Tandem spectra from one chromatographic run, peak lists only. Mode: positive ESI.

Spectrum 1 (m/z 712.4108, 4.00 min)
89.0589 (123)
125.0603 (98)
137.0939 (96)
149.0596 (1000)
157.1037 (125)
193.0899 (115)
235.1304 (101)
261.1086 (211)
275.1317 (135)
298.1346 (120)
299.1017 (120)
322.2070 (98)
337.1101 (123)
387.2086 (192)
398.2347 (111)
430.3111 (130)
695.3973 (118)
712.4136 (509)

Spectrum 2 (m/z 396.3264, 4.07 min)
87.0906 (17)
159.1172 (18)
164.0795 (23)
165.1446 (18)
175.1106 (20)
187.1155 (22)
197.1323 (24)
215.0216 (19)
233.1097 (17)
245.1926 (20)
317.1406 (22)
327.2936 (17)
359.2565 (27)
377.2759 (90)
378.2806 (43)
382.3118 (43)
383.3258 (24)
396.3260 (1000)

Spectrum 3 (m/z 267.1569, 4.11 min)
123.0698 (51)
137.0150 (58)
143.1045 (68)
149.1351 (53)
154.0402 (56)
157.0994 (58)
165.1242 (60)
179.0099 (74)
190.1216 (60)
192.0534 (62)
198.0090 (51)
199.1061 (58)
215.0226 (93)
237.0844 (101)
245.1315 (86)
248.2011 (109)
251.1992 (60)
267.1567 (1000)

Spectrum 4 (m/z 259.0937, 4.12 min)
84.0795 (9)
85.0655 (10)
101.0950 (10)
115.0606 (9)
117.9444 (12)
136.9297 (9)
146.1107 (8)
168.0795 (11)
170.0366 (13)
181.0861 (13)
216.1510 (10)
224.7446 (12)
231.1427 (10)
238.1418 (9)
246.0296 (9)
247.1460 (22)
255.0944 (9)
259.0932 (1000)

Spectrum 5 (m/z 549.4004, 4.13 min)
123.1154 (62)
133.0956 (40)
175.1173 (74)
194.1178 (39)
225.1625 (44)
233.0823 (42)
331.0585 (41)
337.1014 (842)
338.1052 (246)
527.2016 (60)
529.2449 (51)
531.4033 (54)
533.2144 (64)
546.3068 (50)
546.3544 (81)
547.1918 (45)
547.3572 (205)
549.3989 (1000)

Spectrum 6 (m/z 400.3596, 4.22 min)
132.0960 (9)
163.0742 (11)
170.1082 (8)
171.1135 (8)
189.1248 (11)
200.1500 (11)
205.0879 (8)
212.0017 (9)
223.2180 (8)
255.2087 (11)
274.1155 (9)
293.1690 (8)
294.2243 (10)
328.8875 (10)
345.2107 (12)
394.1662 (7)
398.3404 (439)
400.3583 (1000)

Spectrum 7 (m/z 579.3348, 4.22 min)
84.0055 (53)
246.0645 (72)
261.1141 (189)
262.1136 (107)
267.1585 (99)
337.1059 (302)
338.0749 (62)
338.1074 (299)
359.1224 (62)
363.2151 (101)
365.1388 (165)
366.1385 (68)
444.0436 (54)
547.8761 (59)
576.3098 (66)
577.2610 (83)
577.3204 (179)
579.3394 (1000)

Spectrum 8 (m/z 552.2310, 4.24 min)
131.0902 (61)
147.1142 (53)
221.1436 (52)
395.2203 (202)
413.2351 (272)
414.2360 (104)
431.2530 (310)
449.2538 (76)
493.1870 (116)
511.2013 (240)
529.2156 (1000)
530.2089 (151)
531.2189 (158)
533.2933 (49)
547.2252 (227)
548.2144 (67)
549.2216 (79)
549.3614 (64)

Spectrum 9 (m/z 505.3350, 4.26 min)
111.0795 (14)
175.1138 (17)
188.1527 (13)
217.0455 (14)
245.1288 (20)
254.1559 (13)
257.0557 (14)
267.1537 (17)
297.1267 (15)
423.3373 (14)
471.3319 (16)
486.3215 (20)
487.2470 (14)
487.3022 (19)
487.3491 (22)
501.3054 (18)
503.2985 (52)
505.3349 (1000)

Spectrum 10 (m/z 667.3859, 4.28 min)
83.0555 (56)
159.1186 (52)
300.9009 (45)
308.1913 (41)
337.0382 (40)
337.1035 (181)
347.2109 (45)
351.1391 (46)
351.2147 (110)
353.2347 (65)
365.1340 (43)
423.0521 (40)
447.2113 (43)
451.1800 (39)
664.2669 (41)
665.3472 (49)
665.4370 (43)
667.3849 (1000)

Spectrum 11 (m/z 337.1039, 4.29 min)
116.0725 (5)
142.0863 (6)
153.1247 (5)
166.1313 (8)
226.1550 (50)
335.1828 (13)
337.1038 (1000)

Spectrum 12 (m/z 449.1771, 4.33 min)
143.0866 (103)
145.1029 (91)
150.1376 (79)
165.0805 (86)
169.1038 (99)
213.1652 (120)
251.1801 (109)
272.1708 (116)
307.2165 (83)
395.2976 (119)
397.3082 (210)
413.3072 (112)
414.3037 (133)
415.3237 (129)
431.3155 (162)
447.2565 (134)
447.2938 (133)
449.1805 (1000)

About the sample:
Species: Homo sapiens
MS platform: maXis
Study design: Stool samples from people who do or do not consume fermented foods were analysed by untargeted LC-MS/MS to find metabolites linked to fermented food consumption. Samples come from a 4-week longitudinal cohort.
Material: feces
Title: Danone fermentation study
Accession: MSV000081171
